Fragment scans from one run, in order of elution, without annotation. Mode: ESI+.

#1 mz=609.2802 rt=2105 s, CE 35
M/Z, height
449.2340, 100
398.2598, 98
448.1741, 58
397.2488, 54
578.2408, 32
195.0618, 19
437.2552, 12
366.2652, 12
365.3281, 9
436.4074, 9
369.2321, 8
368.2478, 7
196.1743, 6
236.1650, 6

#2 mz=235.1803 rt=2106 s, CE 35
M/Z, height
86.0636, 100
166.1188, 8
87.0609, 5

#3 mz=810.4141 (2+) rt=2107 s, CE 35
M/Z, height
737.1678, 100
736.3907, 100
680.0969, 81
802.2323, 35
1164.4517, 29
1165.5012, 20
722.6060, 19
801.5294, 18
681.0900, 15
787.9163, 15
788.5678, 14
1065.3751, 13
1221.4974, 11
665.7829, 10

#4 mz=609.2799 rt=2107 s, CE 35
M/Z, height
449.2900, 100
398.2610, 92
448.1494, 77
397.2815, 67
578.2935, 31
195.0527, 18
366.2390, 14
436.2556, 12
437.2424, 12
577.4353, 10
369.3085, 10
368.2205, 10
365.2415, 9
236.2072, 8

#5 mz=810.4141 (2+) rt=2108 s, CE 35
M/Z, height
736.3605, 100
737.0525, 99
680.0526, 80
1164.4526, 35
666.0084, 20
801.7452, 20
788.5219, 20
1165.4816, 19
681.0904, 17
1065.4470, 13
1221.4695, 12
723.0770, 12
787.7469, 10
722.3285, 10

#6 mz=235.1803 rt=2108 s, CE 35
M/Z, height
86.0072, 100
166.0790, 9
87.0408, 6

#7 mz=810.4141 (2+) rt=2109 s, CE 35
M/Z, height
736.5373, 100
680.0426, 53
801.7909, 29
737.5834, 24
788.2019, 21
1164.4288, 19
722.6785, 12
681.0146, 12
1165.4769, 11
1065.4768, 8
1221.5299, 8
802.5486, 8
665.8310, 7
666.6749, 5

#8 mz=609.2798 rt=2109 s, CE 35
M/Z, height
398.2601, 100
449.2114, 89
448.2356, 79
397.2194, 75
578.3024, 31
195.1082, 16
437.2175, 12
577.4079, 12
366.2718, 12
436.2659, 11
365.2155, 11
368.1524, 10
369.1779, 9
236.1537, 8

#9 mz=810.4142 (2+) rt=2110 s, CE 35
M/Z, height
736.5517, 100
680.0980, 52
737.5273, 23
1164.4906, 20
1165.4475, 12
666.0315, 11
801.8113, 11
788.6293, 10
787.7973, 10
681.0654, 9
723.1389, 9
1221.5004, 8
1065.4595, 8
793.0618, 6

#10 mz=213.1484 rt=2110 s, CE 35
M/Z, height
195.0803, 100

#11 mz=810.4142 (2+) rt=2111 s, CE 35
M/Z, height
736.7273, 100
680.2360, 47
802.3776, 32
801.7639, 22
737.5076, 19
1165.4902, 15
788.2051, 14
1164.5034, 13
666.1945, 13
723.1262, 13
681.0424, 9
1222.4917, 7
1065.4313, 6
1221.5079, 6

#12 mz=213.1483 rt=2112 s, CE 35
M/Z, height
195.1032, 100

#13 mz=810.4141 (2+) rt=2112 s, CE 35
M/Z, height
736.6014, 100
679.8783, 31
680.5374, 24
1164.4451, 19
788.2040, 17
737.4946, 17
722.6422, 14
801.7834, 13
1165.4678, 11
1065.4661, 9
665.8436, 8
793.5841, 8
666.5658, 8
1221.4652, 7

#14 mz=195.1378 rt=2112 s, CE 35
M/Z, height
177.1269, 100
149.1496, 91
159.1403, 64
135.1308, 31
81.0611, 16
133.1093, 11
95.0956, 10
111.0620, 7
99.0657, 6
97.0485, 6
67.0282, 6
85.0662, 5
121.1383, 5
117.0416, 5

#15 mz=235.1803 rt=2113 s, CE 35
M/Z, height
86.0256, 100
166.0829, 98
87.0590, 57
151.0472, 15
221.1559, 4
195.0483, 3

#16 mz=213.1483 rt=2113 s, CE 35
M/Z, height
195.0586, 100

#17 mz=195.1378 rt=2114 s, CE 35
M/Z, height
177.0960, 100
149.1181, 95
159.1148, 70
135.0980, 34
81.0630, 18
133.0948, 11
95.0701, 10
93.1174, 8
111.0743, 7
99.1257, 6
67.0544, 5
117.0479, 4
121.0565, 4
139.1144, 3

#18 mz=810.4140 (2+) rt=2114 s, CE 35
M/Z, height
736.6097, 100
679.7954, 34
680.5275, 32
1164.4512, 20
801.8741, 16
737.5909, 16
666.0358, 16
788.0433, 15
722.6174, 14
1165.5431, 13
1221.4553, 9
1065.4323, 7
1222.5083, 5
994.3875, 5

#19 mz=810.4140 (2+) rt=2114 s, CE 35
M/Z, height
736.6644, 100
802.1282, 60
680.1719, 58
737.4271, 23
1165.4901, 21
1164.4392, 18
788.2175, 15
722.7035, 13
666.4730, 13
681.0667, 11
1221.5232, 8
1065.4739, 8
793.6429, 8
1222.5295, 8

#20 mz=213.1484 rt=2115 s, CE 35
M/Z, height
195.2060, 100

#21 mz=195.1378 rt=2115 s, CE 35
M/Z, height
177.0956, 100
149.1207, 91
159.1343, 70
135.1226, 31
81.0303, 16
133.0661, 11
95.1268, 9
85.0877, 6
97.0550, 6
111.0408, 6
99.0736, 5
117.1493, 5
67.0539, 4
121.0588, 4

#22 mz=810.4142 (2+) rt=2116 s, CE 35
M/Z, height
736.3882, 100
737.0466, 86
680.0479, 82
1164.4365, 30
788.1016, 25
801.7509, 22
681.0988, 22
1165.4924, 20
666.0754, 20
722.6177, 20
1221.5339, 13
793.5850, 11
1065.4521, 11
789.1066, 9

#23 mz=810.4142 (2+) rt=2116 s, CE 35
M/Z, height
736.6501, 100
802.0980, 56
680.1516, 52
737.4803, 27
1164.4930, 19
1165.5026, 16
788.2156, 16
666.1429, 16
680.9973, 14
722.7029, 14
1222.5139, 9
1066.4349, 7
1221.4241, 7
1065.5049, 7

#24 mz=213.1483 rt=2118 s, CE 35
M/Z, height
195.1079, 100

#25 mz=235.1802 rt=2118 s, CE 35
M/Z, height
86.0533, 100
166.0343, 81
87.0963, 48
150.9904, 11
221.2381, 3

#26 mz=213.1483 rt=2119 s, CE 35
M/Z, height
195.1036, 100

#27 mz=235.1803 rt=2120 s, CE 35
M/Z, height
86.0575, 100
166.1471, 80
87.1055, 44
151.1147, 11
221.0495, 3

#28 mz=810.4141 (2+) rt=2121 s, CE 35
M/Z, height
736.4041, 100
737.0846, 99
680.0376, 79
1164.5330, 31
788.1021, 27
666.0839, 22
1165.4696, 19
681.0760, 19
801.7440, 18
1065.4751, 15
722.4332, 13
723.1587, 12
1221.5109, 11
727.7767, 9

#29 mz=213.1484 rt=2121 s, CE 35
M/Z, height
195.0600, 100

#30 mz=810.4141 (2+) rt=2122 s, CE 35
M/Z, height
736.3951, 100
737.1480, 91
680.5097, 53
802.0197, 38
679.8106, 38
1164.3900, 29
1165.5267, 18
787.8570, 16
666.4827, 14
723.1283, 12
722.3446, 12
1222.5846, 12
788.4758, 12
1065.3496, 11

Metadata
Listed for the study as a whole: Jatropha curcas, blank sample
Instrument: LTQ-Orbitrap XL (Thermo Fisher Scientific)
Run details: isolate: KDRI2022_SE15_JC0001; dev stage: stage 1 (female flower-buds); organism: Jatropha curcas; tissue: fruit
Project: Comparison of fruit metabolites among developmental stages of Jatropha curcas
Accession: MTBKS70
